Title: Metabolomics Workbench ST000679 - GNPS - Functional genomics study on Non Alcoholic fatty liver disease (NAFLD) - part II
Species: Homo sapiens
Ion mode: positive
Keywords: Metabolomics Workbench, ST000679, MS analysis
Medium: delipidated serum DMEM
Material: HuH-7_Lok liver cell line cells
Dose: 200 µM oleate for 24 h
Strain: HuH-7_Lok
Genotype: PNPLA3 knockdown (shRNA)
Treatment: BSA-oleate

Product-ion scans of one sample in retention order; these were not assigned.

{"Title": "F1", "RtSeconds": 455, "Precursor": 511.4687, "peakList": [[97.103, 10], [121.101, 16], [247.233, 12], [247.242, 13], [265.256, 74], [283.260, 11], [293.191, 14], [309.278, 1000], [371.316, 183], [476.211, 14], [476.253, 18], [511.476, 215]]}

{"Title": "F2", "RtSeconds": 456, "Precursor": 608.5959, "peakList": [[81.072, 14], [217.195, 15], [233.184, 17], [265.256, 13], [283.271, 14], [285.244, 21], [289.249, 24], [309.245, 153], [311.258, 43], [313.276, 55], [328.080, 36], [337.279, 23], [339.289, 1000], [341.303, 62], [363.294, 20], [383.148, 44], [384.136, 29], [384.148, 15], [439.199, 52], [439.224, 15], [440.209, 142], [495.266, 116], [496.269, 441], [551.316, 17], [552.333, 410], [573.489, 587], [575.502, 18], [591.502, 120]]}

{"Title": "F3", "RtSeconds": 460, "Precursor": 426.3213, "peakList": [[86.102, 24], [104.109, 23], [118.927, 11], [136.933, 6], [162.949, 207], [184.075, 42], [222.020, 70], [222.036, 15], [240.029, 5], [264.265, 189], [264.288, 11], [283.144, 6], [294.189, 17], [321.197, 24], [374.374, 6], [383.174, 13], [404.318, 33], [408.371, 13], [417.311, 131], [417.327, 67], [417.817, 37], [426.321, 1000]]}

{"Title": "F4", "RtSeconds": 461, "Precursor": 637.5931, "peakList": [[245.229, 11], [263.238, 18], [264.242, 16], [311.258, 68], [312.262, 66], [337.275, 253], [338.278, 301], [339.290, 368], [340.293, 406], [365.305, 49], [366.309, 67], [528.490, 13], [601.523, 20], [602.524, 1000], [620.533, 270]]}

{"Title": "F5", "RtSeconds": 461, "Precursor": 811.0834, "peakList": [[146.983, 43], [184.073, 638], [185.074, 50], [626.533, 82], [626.570, 118], [627.540, 173], [627.592, 869], [628.585, 244], [630.618, 214], [631.626, 77], [648.632, 218], [649.631, 84], [669.585, 329], [670.593, 505], [750.581, 97], [751.578, 1000], [752.532, 116], [752.583, 365], [787.684, 78]]}

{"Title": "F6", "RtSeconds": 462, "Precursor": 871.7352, "peakList": [[184.074, 155], [813.686, 1000], [871.736, 203]]}

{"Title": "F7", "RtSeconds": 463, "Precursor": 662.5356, "peakList": [[149.023, 61], [269.230, 41], [270.230, 33], [271.239, 65], [287.237, 52], [288.238, 62], [289.252, 108], [290.253, 28], [310.248, 35], [311.261, 41], [313.274, 108], [314.278, 159], [315.279, 80], [337.276, 103], [338.275, 146], [339.289, 837], [340.293, 417], [341.296, 292], [342.313, 50], [343.311, 36], [362.279, 84], [363.287, 278], [364.293, 74], [365.302, 58], [391.315, 30], [392.322, 41], [627.528, 921], [645.539, 1000]]}

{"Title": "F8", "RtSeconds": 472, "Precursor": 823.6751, "peakList": [[640.599, 132], [643.627, 7], [682.577, 13], [764.593, 237], [780.561, 6], [823.667, 1000]]}

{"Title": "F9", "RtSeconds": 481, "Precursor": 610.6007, "peakList": [[57.073, 18], [81.073, 19], [135.118, 17], [163.152, 10], [233.224, 13], [257.244, 33], [270.249, 49], [309.242, 43], [311.259, 403], [313.277, 183], [337.278, 76], [339.290, 531], [340.286, 11], [341.303, 192], [354.347, 12], [355.069, 23], [575.503, 1000], [577.514, 39], [577.542, 27], [578.522, 44], [592.555, 40], [592.601, 15], [592.616, 50], [593.522, 85], [593.536, 15], [603.507, 10], [603.542, 45]]}

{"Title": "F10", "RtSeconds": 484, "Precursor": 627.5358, "peakList": [[265.254, 10], [327.290, 314], [328.293, 346], [339.290, 303], [340.293, 368], [341.305, 21], [591.536, 19], [592.539, 1000], [610.546, 107]]}

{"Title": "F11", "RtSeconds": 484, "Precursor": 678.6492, "peakList": [[59.062, 95], [197.078, 55], [198.084, 66], [285.258, 64], [291.226, 65], [303.269, 65], [304.270, 88], [305.274, 76], [325.269, 51], [339.287, 364], [340.293, 578], [341.295, 352], [353.275, 72], [360.301, 41], [377.310, 190], [378.308, 255], [379.310, 360], [381.301, 219], [563.504, 69], [580.525, 97], [601.501, 48], [601.527, 86], [643.555, 940], [660.629, 113], [661.458, 131], [661.493, 63], [661.567, 1000], [661.621, 65]]}

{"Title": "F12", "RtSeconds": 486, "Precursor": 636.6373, "peakList": [[121.101, 15], [135.119, 14], [159.115, 18], [173.131, 17], [191.182, 18], [205.195, 34], [243.215, 21], [261.220, 29], [263.239, 14], [264.269, 84], [269.267, 13], [271.242, 94], [282.282, 19], [289.254, 151], [311.301, 21], [313.276, 1000], [335.266, 16], [337.276, 66], [339.292, 196], [341.304, 61], [363.289, 173], [365.302, 19], [367.324, 47], [600.602, 34], [601.523, 622], [603.544, 30], [618.619, 279], [619.533, 198]]}

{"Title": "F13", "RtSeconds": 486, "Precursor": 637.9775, "peakList": [[247.244, 11], [265.254, 27], [313.275, 39], [339.290, 598], [365.306, 27], [367.321, 13], [603.535, 1000], [621.548, 87]]}

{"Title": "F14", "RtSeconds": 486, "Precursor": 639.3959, "peakList": [[121.102, 12], [135.117, 16], [247.243, 17], [248.247, 14], [265.254, 41], [266.257, 34], [311.260, 10], [313.275, 65], [314.279, 58], [339.289, 471], [340.293, 468], [365.306, 38], [366.310, 51], [367.322, 16], [368.325, 19], [602.615, 24], [603.537, 138], [604.539, 1000], [605.567, 11], [606.156, 41], [606.520, 26], [622.551, 135]]}

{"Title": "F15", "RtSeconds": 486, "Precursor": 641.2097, "peakList": [[266.257, 11], [314.278, 12], [315.281, 10], [339.290, 97], [340.295, 209], [341.297, 235], [342.300, 98], [603.539, 11], [604.538, 79], [605.543, 377], [606.545, 1000], [623.557, 17], [624.556, 57]]}

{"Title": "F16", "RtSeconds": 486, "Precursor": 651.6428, "peakList": [[121.103, 20], [173.136, 18], [191.176, 22], [205.196, 49], [264.264, 30], [265.268, 30], [271.242, 79], [272.246, 65], [289.254, 118], [290.256, 96], [300.272, 16], [313.275, 35], [314.276, 25], [327.290, 755], [328.293, 757], [339.291, 56], [340.296, 61], [341.308, 107], [342.311, 106], [350.281, 31], [351.294, 24], [352.308, 21], [363.291, 146], [364.294, 164], [616.540, 1000], [633.636, 277], [634.553, 347], [651.648, 161]]}

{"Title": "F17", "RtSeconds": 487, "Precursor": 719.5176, "peakList": [[184.072, 13], [319.202, 7], [321.210, 285], [339.221, 5], [339.288, 7], [347.225, 21], [377.236, 36], [395.240, 10], [403.254, 23], [578.520, 51], [599.474, 18], [603.453, 10], [604.532, 22], [659.493, 380], [659.550, 11], [717.230, 8], [719.516, 1000]]}

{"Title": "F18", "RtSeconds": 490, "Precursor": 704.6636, "peakList": [[59.063, 94], [184.074, 109], [262.245, 11], [262.264, 8], [339.299, 6], [381.295, 6], [383.329, 13], [405.305, 45], [405.333, 10], [462.254, 14], [563.505, 29], [563.587, 12], [589.532, 12], [628.570, 8], [628.595, 20], [669.556, 9], [669.578, 9], [687.533, 13], [687.563, 22], [687.590, 9], [687.618, 13], [702.412, 13], [704.669, 1000]]}

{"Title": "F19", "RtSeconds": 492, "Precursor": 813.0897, "peakList": [[184.074, 1000], [185.077, 33], [253.269, 37], [264.271, 130], [265.269, 162], [266.273, 35], [284.298, 38], [618.606, 35], [620.637, 35], [627.523, 68], [627.547, 87], [628.527, 150], [628.552, 204], [631.621, 92], [632.630, 879], [633.641, 170], [634.641, 43], [649.619, 36], [650.641, 899], [651.654, 204], [753.572, 62], [753.603, 77], [754.601, 39], [794.663, 50], [794.697, 66], [794.721, 48], [795.688, 72], [811.080, 88]]}

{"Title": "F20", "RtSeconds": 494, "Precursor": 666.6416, "peakList": [[264.268, 11], [313.273, 14], [314.276, 27], [315.280, 11], [339.290, 88], [340.294, 146], [341.297, 95], [342.309, 11], [365.305, 54], [366.309, 97], [367.311, 84], [381.303, 12], [392.324, 14], [393.329, 14], [629.553, 33], [630.556, 41], [630.619, 16], [631.558, 1000], [648.629, 104], [649.570, 160]]}

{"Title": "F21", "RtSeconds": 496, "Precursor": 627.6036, "peakList": [[313.275, 13], [314.279, 15], [325.274, 18], [326.277, 20], [327.289, 93], [328.294, 125], [339.290, 96], [340.292, 124], [341.305, 20], [342.308, 27], [353.305, 12], [354.308, 16], [591.536, 20], [592.540, 1000], [610.553, 48]]}

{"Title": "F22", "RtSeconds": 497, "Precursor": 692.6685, "peakList": [[59.063, 323], [301.142, 46], [302.141, 43], [311.261, 44], [312.265, 39], [317.282, 51], [318.286, 63], [339.289, 251], [340.293, 379], [341.298, 210], [347.319, 41], [365.307, 52], [366.312, 91], [367.308, 63], [368.334, 47], [391.323, 123], [392.326, 275], [393.328, 185], [413.270, 122], [414.270, 204], [420.353, 41], [423.366, 42], [577.523, 111], [583.535, 41], [616.597, 106], [657.572, 982], [674.642, 90], [675.583, 1000]]}

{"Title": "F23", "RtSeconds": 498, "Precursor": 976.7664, "peakList": [[284.299, 30], [368.389, 18], [577.530, 9], [603.546, 9], [634.650, 319], [634.702, 9], [652.664, 823], [814.692, 34], [814.746, 20], [831.729, 10], [845.644, 14], [894.722, 34], [903.516, 11], [916.600, 18], [916.639, 11], [916.679, 14], [918.685, 65], [918.714, 61], [932.669, 16], [941.805, 15], [958.728, 53], [958.776, 26], [976.771, 1000]]}

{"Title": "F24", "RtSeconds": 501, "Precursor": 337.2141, "peakList": [[55.057, 24], [59.063, 1000], [167.157, 14], [236.140, 33], [254.141, 17], [254.159, 17], [279.082, 36], [279.098, 18], [295.205, 37], [337.212, 692]]}

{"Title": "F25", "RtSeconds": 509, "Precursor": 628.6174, "peakList": [[313.274, 194], [327.289, 335], [341.304, 355], [355.320, 209], [593.550, 1000], [611.562, 59]]}

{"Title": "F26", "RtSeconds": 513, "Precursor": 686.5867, "peakList": [[149.024, 39], [167.034, 12], [205.086, 10], [279.159, 42], [391.286, 118], [668.654, 6], [671.559, 14], [686.583, 1000]]}

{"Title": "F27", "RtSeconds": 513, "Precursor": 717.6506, "peakList": [[245.227, 13], [246.231, 10], [259.243, 10], [325.290, 31], [326.293, 37], [339.290, 192], [340.293, 160], [341.306, 13], [342.307, 12], [343.302, 46], [344.304, 49], [363.293, 12], [365.306, 16], [366.309, 16], [391.324, 14], [392.323, 14], [393.335, 33], [394.340, 56], [395.353, 14], [396.357, 22], [417.335, 56], [418.341, 68], [576.495, 10], [681.585, 19], [682.587, 1000], [699.583, 11], [700.597, 794]]}

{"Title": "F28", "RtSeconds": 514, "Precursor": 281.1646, "peakList": [[93.035, 12], [121.029, 32], [122.032, 32], [123.037, 34], [149.024, 645], [150.027, 839], [151.029, 1000], [205.087, 38], [206.090, 73], [207.093, 180], [239.192, 13], [281.168, 231]]}

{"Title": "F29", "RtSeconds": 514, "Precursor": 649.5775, "peakList": [[250.254, 19], [251.256, 15], [262.254, 225], [263.257, 168], [264.269, 57], [265.272, 47], [280.265, 33], [281.267, 25], [339.289, 20], [341.306, 11], [367.323, 26], [601.612, 29], [613.613, 139], [630.620, 18], [631.544, 11], [631.622, 1000]]}

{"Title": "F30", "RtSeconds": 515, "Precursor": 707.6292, "peakList": [[59.063, 1000], [184.073, 86], [262.250, 74], [265.251, 64], [266.260, 55], [273.255, 55], [278.284, 163], [291.272, 67], [381.298, 786], [382.304, 688], [382.335, 56], [407.320, 349], [408.324, 521], [409.334, 212], [410.337, 308], [429.248, 76], [436.347, 79], [602.523, 430], [606.611, 194], [630.554, 647], [630.616, 239], [631.627, 192], [644.636, 594], [648.625, 150], [649.643, 82], [662.643, 212], [672.590, 117], [690.581, 373]]}

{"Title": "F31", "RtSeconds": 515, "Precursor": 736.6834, "peakList": [[59.065, 154], [74.099, 133], [88.114, 1000], [89.119, 101], [178.999, 125], [184.077, 233], [185.081, 102], [262.258, 90], [278.276, 81], [431.283, 295], [449.287, 132], [630.594, 104], [630.631, 469], [631.598, 145], [631.624, 347], [631.645, 122], [645.633, 255], [648.622, 79], [648.654, 141], [649.642, 411], [654.608, 283], [654.632, 219], [676.508, 288], [701.586, 481], [701.610, 101], [701.705, 183], [719.534, 167], [719.603, 130]]}

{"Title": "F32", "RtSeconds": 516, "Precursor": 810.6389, "peakList": [[184.073, 278], [271.242, 57], [350.373, 45], [363.289, 1000], [363.357, 56], [448.357, 820], [486.295, 106], [493.423, 39], [521.455, 363], [547.475, 124], [549.494, 75], [575.504, 76], [625.512, 94], [627.531, 136], [669.616, 411], [706.598, 43], [751.524, 180], [767.583, 59], [775.667, 60], [775.690, 103], [792.624, 37], [792.661, 41], [793.697, 113], [808.018, 44]]}

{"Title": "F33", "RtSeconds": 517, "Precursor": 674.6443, "peakList": [[262.253, 106], [264.272, 15], [273.254, 8], [280.262, 15], [290.285, 112], [292.302, 23], [308.295, 13], [626.625, 19], [638.625, 81], [656.635, 765], [674.639, 1000]]}

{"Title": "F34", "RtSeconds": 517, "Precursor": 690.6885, "peakList": [[59.063, 53], [189.164, 8], [271.243, 14], [273.262, 10], [287.253, 8], [289.260, 10], [297.260, 7], [299.277, 13], [315.267, 25], [339.292, 60], [341.305, 131], [361.272, 8], [363.286, 17], [367.320, 88], [369.340, 44], [389.304, 33], [391.321, 40], [413.282, 8], [549.484, 7], [575.505, 24], [632.632, 15], [632.654, 9], [655.568, 277], [672.661, 8], [673.492, 8], [673.576, 158], [688.388, 10], [690.680, 1000]]}

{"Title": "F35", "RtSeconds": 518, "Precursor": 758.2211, "peakList": [[147.067, 17], [184.074, 91], [207.031, 15], [221.084, 33], [281.052, 133], [299.061, 6], [326.966, 7], [339.288, 6], [341.019, 68], [355.071, 25], [415.037, 39], [429.093, 73], [475.000, 8], [503.111, 104], [551.503, 6], [563.075, 6], [617.591, 7], [617.625, 8], [657.581, 23], [672.622, 5], [698.563, 8], [758.224, 1000]]}

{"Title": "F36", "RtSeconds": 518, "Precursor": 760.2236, "peakList": [[184.074, 852], [281.052, 66], [282.053, 43], [283.046, 22], [341.017, 40], [343.010, 24], [355.075, 33], [430.338, 34], [503.107, 28], [504.119, 25], [505.106, 36], [619.544, 24], [760.217, 1000]]}

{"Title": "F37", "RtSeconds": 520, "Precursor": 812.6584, "peakList": [[184.072, 561], [264.269, 68], [339.288, 56], [341.304, 74], [365.303, 232], [448.359, 114], [474.373, 47], [494.428, 41], [495.441, 41], [521.451, 60], [522.459, 118], [523.463, 167], [549.484, 48], [551.510, 56], [627.535, 1000], [632.640, 181], [671.632, 175], [777.671, 40], [794.682, 382], [795.707, 61]]}

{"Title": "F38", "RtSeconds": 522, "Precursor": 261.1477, "peakList": [[98.976, 1000], [99.979, 239], [140.002, 440], [141.003, 189], [141.043, 94], [158.993, 201], [159.036, 727], [160.000, 101], [160.037, 244], [200.054, 56], [200.068, 169], [201.066, 451], [244.143, 248]]}

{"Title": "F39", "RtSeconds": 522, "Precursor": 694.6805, "peakList": [[59.063, 125], [265.254, 14], [299.275, 26], [300.278, 31], [301.284, 16], [317.283, 32], [318.289, 51], [319.292, 31], [341.305, 137], [342.311, 212], [343.311, 136], [381.297, 14], [391.320, 67], [392.326, 172], [393.329, 137], [395.317, 347], [409.333, 29], [423.352, 39], [575.505, 28], [579.534, 168], [589.522, 31], [603.536, 137], [618.623, 45], [657.582, 15], [658.589, 25], [659.591, 631], [677.602, 297], [694.671, 1000]]}

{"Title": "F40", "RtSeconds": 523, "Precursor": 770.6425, "peakList": [[184.074, 23], [203.180, 17], [245.184, 13], [269.226, 14], [271.244, 22], [313.273, 14], [341.304, 64], [423.365, 79], [497.396, 20], [509.459, 27], [523.472, 84], [537.475, 23], [627.546, 24], [628.527, 40], [628.552, 14], [629.545, 1000], [685.597, 39], [685.619, 13], [688.600, 14], [705.461, 32], [708.586, 18], [710.495, 24], [710.557, 21], [735.619, 15], [735.632, 13], [735.645, 30], [753.634, 104], [770.641, 360]]}

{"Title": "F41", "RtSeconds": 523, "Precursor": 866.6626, "peakList": [[292.302, 20], [308.333, 20], [320.331, 152], [338.345, 22], [439.410, 11], [545.457, 11], [656.657, 19], [668.669, 128], [670.685, 27], [683.661, 21], [686.681, 457], [704.697, 61], [725.647, 182], [807.614, 44], [807.667, 18], [808.573, 12], [848.734, 1000]]}

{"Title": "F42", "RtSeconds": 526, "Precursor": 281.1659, "peakList": [[93.033, 13], [121.028, 47], [122.032, 42], [123.034, 28], [149.023, 503], [150.026, 945], [151.028, 1000], [205.085, 33], [206.087, 68], [207.092, 161], [221.117, 11], [281.166, 200]]}

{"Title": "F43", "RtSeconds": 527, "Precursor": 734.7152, "peakList": [[59.063, 108], [88.113, 36], [184.073, 374], [185.076, 20], [369.347, 69], [388.371, 22], [409.336, 27], [410.345, 31], [411.339, 35], [593.546, 38], [609.268, 26], [633.631, 29], [633.656, 30], [658.647, 28], [699.611, 38], [717.597, 21], [732.221, 31], [734.712, 1000]]}

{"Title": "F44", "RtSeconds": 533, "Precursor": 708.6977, "peakList": [[59.063, 215], [264.270, 22], [265.253, 34], [381.301, 85], [409.333, 1000], [437.363, 52], [465.398, 13], [491.419, 11], [521.458, 21], [547.479, 10], [575.509, 36], [603.537, 549], [631.567, 55], [632.636, 97], [650.641, 15], [673.594, 14], [691.595, 40], [708.692, 974]]}

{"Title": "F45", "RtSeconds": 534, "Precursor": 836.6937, "peakList": [[253.217, 23], [311.261, 38], [519.442, 222], [521.454, 120], [535.446, 31], [536.437, 102], [537.450, 460], [545.454, 98], [547.472, 876], [549.488, 1000], [551.492, 31], [563.466, 187], [564.477, 78], [565.481, 311], [573.492, 94], [575.503, 391], [576.511, 58], [577.517, 72], [591.496, 355], [603.535, 75], [605.552, 21], [651.540, 127], [672.622, 43], [759.577, 27], [776.606, 35], [783.692, 41], [801.699, 598], [819.705, 222]]}

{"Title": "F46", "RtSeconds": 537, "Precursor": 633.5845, "peakList": [[236.238, 27], [252.270, 108], [253.271, 71], [264.269, 1000], [265.273, 799], [282.278, 176], [283.282, 124], [368.386, 27], [369.391, 29], [603.626, 91], [615.626, 455], [631.613, 35]]}

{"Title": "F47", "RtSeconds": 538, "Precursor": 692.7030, "peakList": [[59.062, 98], [279.296, 12], [289.249, 19], [301.141, 86], [302.147, 61], [309.249, 8], [317.276, 13], [339.298, 18], [341.304, 34], [363.281, 11], [367.325, 8], [369.336, 50], [391.322, 31], [393.338, 15], [413.269, 177], [414.271, 256], [423.381, 23], [551.483, 8], [577.519, 112], [634.655, 15], [657.584, 143], [674.663, 36], [674.695, 46], [675.487, 10], [675.544, 10], [675.597, 59], [690.428, 15], [692.699, 1000]]}

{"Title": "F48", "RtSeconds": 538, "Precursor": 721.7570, "peakList": [[88.113, 17], [311.258, 31], [312.261, 23], [339.291, 264], [340.294, 242], [347.333, 10], [348.339, 10], [397.275, 11], [421.369, 212], [422.372, 313], [449.402, 29], [450.405, 50], [604.540, 13], [685.611, 12], [686.618, 1000], [704.629, 178], [721.755, 20]]}

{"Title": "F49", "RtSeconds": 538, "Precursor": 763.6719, "peakList": [[59.063, 72], [88.113, 20], [101.110, 6], [184.074, 35], [185.074, 10], [447.330, 5], [578.526, 21], [646.640, 5], [658.652, 16], [676.676, 9], [703.566, 8], [763.672, 1000]]}

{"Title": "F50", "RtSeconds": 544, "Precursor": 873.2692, "peakList": [[59.062, 42], [184.073, 334], [549.460, 21], [573.488, 59], [575.510, 100], [576.515, 17], [577.500, 15], [591.499, 26], [601.510, 16], [601.527, 22], [603.530, 61], [604.529, 30], [688.624, 36], [725.613, 17], [786.601, 67], [815.652, 19], [837.717, 27], [838.706, 38], [855.719, 17], [855.757, 75], [856.671, 19], [856.726, 20], [873.271, 1000]]}

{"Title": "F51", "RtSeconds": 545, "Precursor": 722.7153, "peakList": [[59.063, 177], [245.191, 48], [339.289, 28], [395.315, 45], [409.329, 34], [423.353, 1000], [424.387, 22], [425.379, 32], [437.361, 38], [451.379, 91], [453.398, 24], [477.394, 30], [479.412, 48], [491.408, 22], [494.491, 25], [522.522, 188], [535.472, 32], [540.532, 62], [549.484, 22], [603.535, 381], [617.545, 35], [631.561, 26], [646.658, 66], [686.621, 34], [687.621, 459], [704.697, 86], [705.483, 28], [705.616, 111]]}
